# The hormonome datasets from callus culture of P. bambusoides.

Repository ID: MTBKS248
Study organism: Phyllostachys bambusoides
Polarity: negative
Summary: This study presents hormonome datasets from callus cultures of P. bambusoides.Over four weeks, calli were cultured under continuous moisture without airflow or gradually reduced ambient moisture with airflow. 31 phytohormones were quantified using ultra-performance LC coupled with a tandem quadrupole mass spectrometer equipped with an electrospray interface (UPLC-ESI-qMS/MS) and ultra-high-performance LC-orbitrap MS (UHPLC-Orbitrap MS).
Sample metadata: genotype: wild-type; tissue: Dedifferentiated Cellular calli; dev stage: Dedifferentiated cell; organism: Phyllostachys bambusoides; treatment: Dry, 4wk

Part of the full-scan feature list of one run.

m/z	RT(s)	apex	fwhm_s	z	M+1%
289.113	409	1.6e3	2	-	-
289.152	410	2.4e3	3	-	-
291.160	410	2.7e3	11	-	-
291.096	412	6.5e5	6	-	-
289.039	413	2.0e3	3	-	-
291.123	415	2.6e3	11	-	-
289.104	417	3.0e3	5	-	-
291.145	417	1.9e5	9	-	-
291.162	419	2.0e3	6	-	-
289.121	420	8.6e3	11	-	-
289.050	420	3.4e3	3	-	-
291.182	422	1.1e5	6	-	-
289.076	422	2.6e5	7	-	-
289.092	425	3.3e5	6	-	-
291.109	426	5.0e4	9	-	-
289.084	428	9.5e3	10	-	-
291.091	430	1.1e5	8	-	-
291.136	430	8.6e4	25	-	-
291.145	433	3.1e5	6	-	-
291.171	435	6.0e4	6	-	-
289.166	435	3.3e6	6	-	-
289.103	437	1.1e4	3	-	-
290.988	437	2.1e3	5	-	-
289.084	440	1.1e4	8	-	-
291.160	443	2.2e3	7	-	-
289.062	444	2.3e4	30	-	-
291.009	445	1.1e3	2	-	-
290.988	447	1.9e3	4	-	-
289.130	448	3.2e5	8	-	-
291.091	449	1.2e5	4	-	-
289.113	449	5.0e3	5	-	-
137.049	451	5.6e3	4	-	-
136.999	451	1.1e3	9	-	-
137.061	452	3.9e3	11	-	-
141.050	453	2.4e3	3	-	-
141.023	455	4.9e2	5	-	-
136.992	455	4.8e3	22	-	-
137.036	455	3.1e3	5	-	-
141.050	455	2.9e3	3	-	-
137.004	456	2.5e3	34	-	-
141.050	457	3.4e3	4	-	-
141.067	457	7.9e2	3	-	-
137.020	459	3.7e4	7	-	-
140.986	459	4.6e4	9	-	-
137.036	461	3.3e3	10	-	-
140.986	461	4.8e4	2	-	-
137.016	462	5.1e2	4	-	-
141.031	463	3.1e3	10	-	-
137.044	465	1.7e3	10	-	-
137.097	466	1.3e3	8	-	-
140.986	467	5.0e4	6	-	-
141.056	468	1.7e4	6	-	-
141.017	469	4.8e4	67	-	-
140.986	473	4.5e4	2	-	-
137.036	473	3.3e3	16	-	-
136.991	474	3.9e3	5	-	-
137.061	475	3.5e3	17	-	-
140.986	475	4.6e4	5	-	-
136.974	476	1.2e3	5	-	-
137.020	477	2.3e3	5	-	-
137.044	477	1.3e3	4	-	-
136.992	478	3.8e3	8	-	-
141.050	481	3.4e5	8	-	-
137.061	482	5.8e3	6	-	-
136.999	483	1.1e3	5	-	-
140.986	483	4.2e4	3	-	-
140.986	485	4.2e4	2	-	-
137.024	485	1.8e5	49	-	-
137.020	487	2.0e3	2	-	-
137.030	489	1.1e3	2	-	-
140.986	489	4.6e4	4	-	-
140.986	492	5.0e4	4	-	-
141.092	493	1.7e4	16	-	-
137.061	494	3.6e3	17	-	-
136.992	494	3.4e3	16	-	-
137.097	495	1.9e3	7	-	-
140.995	495	6.9e2	3	-	-
141.031	496	3.4e3	34	-	-
141.050	499	1.4e4	8	-	-
140.986	500	4.2e4	2	-	-
137.036	500	3.3e3	10	-	-
136.999	500	1.1e3	11	-	-
141.067	502	1.2e3	12	-	-
140.986	506	5.0e4	5	-	-
136.992	506	3.4e3	5	-	-
137.036	506	2.5e3	4	-	-
137.049	508	1.1e3	7	-	-
137.052	509	1.4e3	5	-	-
136.991	510	3.1e3	4	-	-
141.019	510	2.1e4	67	-	-
137.097	511	1.1e3	11	-	-
141.050	514	4.8e3	3	-	-
141.092	516	2.0e4	8	-	-
136.992	517	3.7e3	5	-	-
141.050	518	4.0e3	5	-	-
136.999	519	9.3e2	11	-	-
141.031	520	2.8e3	4	-	-
347.198	523	1.6e3	3	-	-
347.056	524	2.1e3	2	-	-
349.213	524	1.6e3	2	-	-
349.086	527	2.9e3	4	-	-
349.223	528	7.5e3	9	-	-
347.172	528	7.8e5	6	-	-
349.177	528	2.5e4	6	-	-
349.115	528	1.4e4	10	-	-
349.024	529	4.0e3	5	-	-
349.070	529	3.7e3	6	-	-
347.089	532	3.3e5	5	-	-
349.151	532	3.9e5	7	-	-
349.105	535	1.3e4	17	-	-
347.099	536	7.0e3	11	-	-
349.014	539	2.6e3	4	-	-
347.191	540	1.8e4	5	-	-
347.126	541	3.2e4	18	-	-
349.163	542	2.0e6	6	-	-
347.081	545	2.5e4	12	-	-
349.211	546	3.0e3	12	-	-
349.175	547	1.1e4	3	-	-
349.196	547	2.1e3	2	-	-
349.042	549	1.7e3	4	-	-
347.162	549	8.1e4	6	-	-
347.099	551	3.1e3	2	-	-
349.094	552	3.9e5	5	-	-
349.187	554	2.7e5	15	-	-
347.055	554	1.8e3	3	-	-
346.962	557	2.2e3	5	-	-
347.199	558	2.3e3	9	-	-
347.055	558	1.1e3	3	-	-
346.995	560	7.7e4	47	-	-
347.126	562	3.4e4	12	-	-
347.135	564	5.0e5	6	-	-
349.141	565	2.1e4	7	-	-
347.198	568	3.5e3	4	-	-
349.178	568	4.7e3	10	-	-
347.078	568	1.6e4	4	-	-
349.070	569	1.8e3	3	-	-
179.014	573	3.2e4	83	-	-
179.088	577	7.7e4	6	-	-
173.995	579	8.1e2	4	-	-
179.056	581	5.7e3	23	-	-
179.119	582	4.0e4	6	-	-
174.056	582	3.4e3	16	-	-
174.049	582	1.3e3	14	-	-
174.085	589	1.4e5	7	-	-
178.994	590	3.5e3	37	-	-
174.097	592	1.9e3	9	-	-
174.122	593	6.5e3	8	-	-
179.083	595	9.5e2	8	-	-
174.049	597	1.4e3	7	-	-
179.056	598	5.9e3	96	-	-
173.995	599	9.0e2	4	-	-
178.978	599	3.1e4	83	-	-
174.020	601	1.8e3	62	-	-
179.035	604	1.5e5	10	-	-
179.048	607	5.6e4	8	-	-
174.041	611	2.2e3	120	-	-
179.010	612	1.0e4	42	-	-
179.002	612	3.5e3	7	-	-
174.049	614	1.2e3	22	-	-
179.119	617	8.0e4	6	-	-
174.097	618	2.2e3	12	-	-
173.995	621	6.1e2	2	-	-
174.122	623	5.3e3	8	-	-
173.995	625	1.2e3	4	-	-
179.072	626	4.4e4	11	-	-
174.049	628	1.9e3	7	-	-
179.083	629	9.7e2	3	-	-
173.995	632	1.0e3	2	-	-
179.079	632	1.9e3	2	-	-
179.079	633	3.6e3	3	-	-
179.095	633	3.5e3	6	-	-
179.088	635	6.9e5	7	-	-
174.028	635	7.0e2	3	-	-
174.085	638	8.0e4	9	-	-
174.110	640	1.6e3	3	-	-
174.056	643	7.0e3	9	-	-
174.078	644	1.1e3	12	-	-
174.077	652	8.8e2	4	-	-
178.994	653	3.3e3	58	-	-
179.030	657	6.7e2	2	-	-
174.078	658	7.3e2	3	-	-
174.110	660	2.5e3	6	-	-
179.072	661	4.7e5	9	-	-
179.063	662	3.3e3	5	-	-
179.119	667	8.8e2	7	-	-
179.046	669	2.4e3	35	-	-
174.078	670	4.4e3	8	-	-
179.063	673	2.9e3	9	-	-
174.092	673	1.4e3	5	-	-
179.081	674	2.5e3	3	-	-
179.062	680	1.3e3	3	-	-
179.006	680	1.0e3	4	-	-
173.995	682	1.2e3	19	-	-
179.035	682	7.2e5	8	-	-
179.044	685	3.6e3	4	-	-
174.020	685	1.7e3	13	-	-
173.995	685	1.0e3	6	-	-
179.045	686	3.3e3	3	-	-
179.046	687	2.1e3	3	-	-
174.049	689	1.5e3	14	-	-
178.999	689	4.3e3	119	-	-
263.056	692	5.0e3	55	-	-
263.112	692	9.6e3	8	-	-
263.035	692	3.7e3	42	-	-
269.140	693	2.6e5	9	-	-
262.935	695	1.8e3	8	-	-
269.044	696	1.8e3	4	-	-
263.093	698	6.6e4	8	-	-
262.935	701	1.5e3	2	-	-
269.059	701	2.1e3	5	-	-
269.249	702	1.4e3	3	-	-
263.068	705	2.7e3	23	-	-
263.140	707	2.1e3	5	-	-
262.935	707	1.7e3	12	-	-
269.059	708	2.1e3	6	-	-
269.044	713	2.3e3	6	-	-
263.041	719	1.4e3	3	-	-
263.093	722	4.3e4	11	-	-
269.167	722	7.1e3	6	-	-
269.249	725	1.1e3	5	-	-
269.115	728	2.3e3	9	-	-
263.129	728	2.4e4	9	-	-
263.113	729	1.8e4	6	-	-
263.122	730	2.8e3	6	-	-
263.140	731	1.5e3	13	-	-
269.103	731	2.6e5	10	-	-
269.115	734	2.0e3	2	-	-
269.176	736	1.7e4	9	-	-
269.123	737	3.3e3	8	-	-
269.023	738	2.0e3	7	-	-
269.059	739	2.3e3	7	-	-
263.150	739	1.7e5	5	-	-
269.094	742	6.3e3	5	-	-
269.115	743	1.1e3	3	-	-
263.041	744	1.4e3	3	-	-
269.124	744	2.0e3	4	-	-
269.159	745	6.7e3	6	-	-
269.045	745	4.2e3	9	-	-
263.104	747	6.5e5	7	-	-
269.151	749	9.1e3	5	-	-
269.115	749	1.4e3	5	-	-
269.124	750	1.5e3	5	-	-
269.059	751	2.3e3	7	-	-
269.249	752	1.2e3	5	-	-
262.935	752	1.7e3	4	-	-
269.115	755	1.4e3	4	-	-
263.093	756	1.3e6	6	-	-
263.069	758	3.0e3	7	-	-
263.140	758	2.3e3	5	-	-
269.082	759	1.3e3	5	-	-
269.124	760	2.4e3	6	-	-
262.976	761	3.0e3	5	-	-
269.150	761	1.1e4	8	-	-
269.249	764	1.7e3	4	-	-
263.041	766	1.6e3	4	-	-
269.115	767	1.1e3	5	-	-
263.150	768	1.8e4	6	-	-
263.129	772	6.0e4	5	-	-
269.176	774	2.2e4	11	-	-
263.140	775	1.3e3	2	-	-
269.060	775	3.3e3	7	-	-
269.082	776	1.3e3	4	-	-
269.130	777	7.0e3	5	-	-
262.935	777	1.4e3	3	-	-
269.103	778	5.5e4	9	-	-
269.249	780	1.4e3	3	-	-
263.177	781	4.1e3	5	-	-
263.165	783	1.2e3	2	-	-
269.166	783	1.0e6	6	-	-
269.006	786	1.4e3	3	-	-
269.025	786	2.1e3	5	-	-
263.129	787	2.8e5	7	-	-
269.249	788	1.0e3	2	-	-
262.976	789	1.8e3	8	-	-
263.025	790	3.9e3	5	-	-
269.046	790	3.6e3	6	-	-
269.140	792	2.6e5	9	-	-
269.059	794	2.2e3	4	-	-
263.035	795	1.6e3	8	-	-
268.999	796	4.1e4	6	-	-
269.088	796	1.2e4	108	-	-
262.935	797	1.2e3	3	-	-
269.082	798	1.2e3	5	-	-
263.177	799	1.8e3	7	-	-
262.935	801	1.5e3	9	-	-
269.067	801	3.0e3	10	-	-
262.976	803	1.2e3	3	-	-
269.115	804	1.7e3	5	-	-
269.059	804	7.8e2	2	-	-
263.069	805	2.4e3	12	-	-
263.042	805	1.6e3	6	-	-
263.140	807	1.1e3	2	-	-
269.115	808	1.5e3	3	-	-
269.249	808	1.4e3	3	-	-
263.035	809	1.7e3	10	-	-
268.999	811	1.8e4	7	-	-
269.081	811	3.9e3	9	-	-
262.935	811	1.6e3	9	-	-
263.035	813	1.4e3	3	-	-
263.077	813	9.8e3	12	-	-
263.042	813	1.4e3	2	-	-
269.159	814	3.8e3	18	-	-
269.124	814	1.9e3	9	-	-
263.177	815	1.7e3	7	-	-
263.042	817	1.8e3	7	-	-
262.976	817	1.1e3	2	-	-
263.035	818	1.2e3	3	-	-
269.167	819	1.7e3	7	-	-
269.115	820	2.3e3	12	-	-
262.935	822	1.5e3	4	-	-
269.124	822	2.2e3	8	-	-
262.988	822	8.2e3	6	-	-
269.151	826	2.5e3	2	-	-
263.035	826	1.3e3	5	-	-
268.999	827	1.7e3	6	-	-
262.976	827	9.7e2	3	-	-
269.067	827	1.9e3	2	-	-
269.082	831	4.3e4	6	-	-
263.140	833	1.6e3	14	-	-
269.167	833	1.1e3	2	-	-
269.115	834	1.6e3	10	-	-
269.124	834	3.1e3	9	-	-
262.935	837	1.7e3	9	-	-
269.059	838	2.9e3	8	-	-
263.056	838	3.1e3	29	-	-
263.041	842	1.4e3	5	-	-
268.999	844	7.4e3	7	-	-
269.115	844	1.5e3	3	-	-
263.069	846	2.0e3	28	-	-
263.140	846	1.9e3	10	-	-
269.067	848	2.2e3	9	-	-
262.935	851	2.1e3	8	-	-
269.025	852	9.0e2	2	-	-
263.056	854	2.7e3	17	-	-
262.976	854	1.2e3	2	-	-
263.177	855	4.9e3	8	-	-
269.176	856	2.3e5	8	-	-
263.104	857	1.4e4	9	-	-
269.067	858	2.2e3	12	-	-
263.068	860	1.5e3	6	-	-
269.082	861	1.4e3	4	-	-
269.167	864	1.2e3	2	-	-
269.131	864	1.2e3	2	-	-
269.249	864	1.1e3	2	-	-
269.059	865	1.4e3	5	-	-
263.006	865	2.7e4	7	-	-
269.249	867	1.2e3	3	-	-
262.935	868	1.9e3	10	-	-
263.068	868	1.8e3	3	-	-
269.082	868	1.6e3	3	-	-
263.042	868	1.8e3	17	-	-
269.006	869	1.6e3	4	-	-
268.999	870	2.6e3	2	-	-
208.985	872	1.4e3	4	-	-
214.153	872	1.1e3	3	-	-
214.088	872	1.0e3	2	-	-
209.155	872	1.1e3	2	-	-
214.003	873	1.6e3	2	-	-
214.072	873	1.5e3	3	-	-
209.101	873	1.3e3	8	-	-
209.014	873	1.0e3	2	-	-
214.080	874	1.2e3	3	-	-
214.117	876	8.3e4	6	-	-
208.985	876	1.4e3	3	-	-
209.021	878	8.8e2	3	-	-
214.134	879	3.5e3	3	-	-
209.057	879	1.9e3	10	-	-
209.014	879	1.1e3	7	-	-
209.077	880	3.2e3	5	-	-
214.145	881	8.0e5	8	-	-
209.094	881	4.0e3	83	-	-
214.154	882	4.4e3	8	-	-
214.175	882	1.2e3	2	-	-
214.063	884	1.6e3	8	-	-
209.009	884	3.6e3	45	-	-
214.003	885	1.8e3	7	-	-
214.072	887	1.3e3	6	-	-
209.155	887	1.3e3	4	-	-
214.036	887	9.9e2	3	-	-
208.985	888	1.6e3	16	-	-
214.080	888	1.1e3	4	-	-
214.150	889	2.9e3	3	-	-
209.014	890	1.4e3	3	-	-
214.072	891	1.2e3	5	-	-
209.155	891	1.2e3	4	-	-
214.003	893	1.7e3	8	-	-
209.102	893	1.6e4	8	-	-
214.081	893	9.1e2	3	-	-
209.067	895	1.1e4	149	-	-
209.014	895	1.5e3	4	-	-
214.109	895	5.5e4	9	-	-
214.003	899	1.5e3	3	-	-
209.155	901	1.3e3	7	-	-
214.003	903	1.8e3	2	-	-
214.072	903	1.4e3	8	-	-
209.082	904	2.5e4	13	-	-
209.155	907	1.2e3	4	-	-
214.117	908	3.2e4	7	-	-
209.014	908	1.5e3	7	-	-
214.149	910	1.2e6	8	-	-
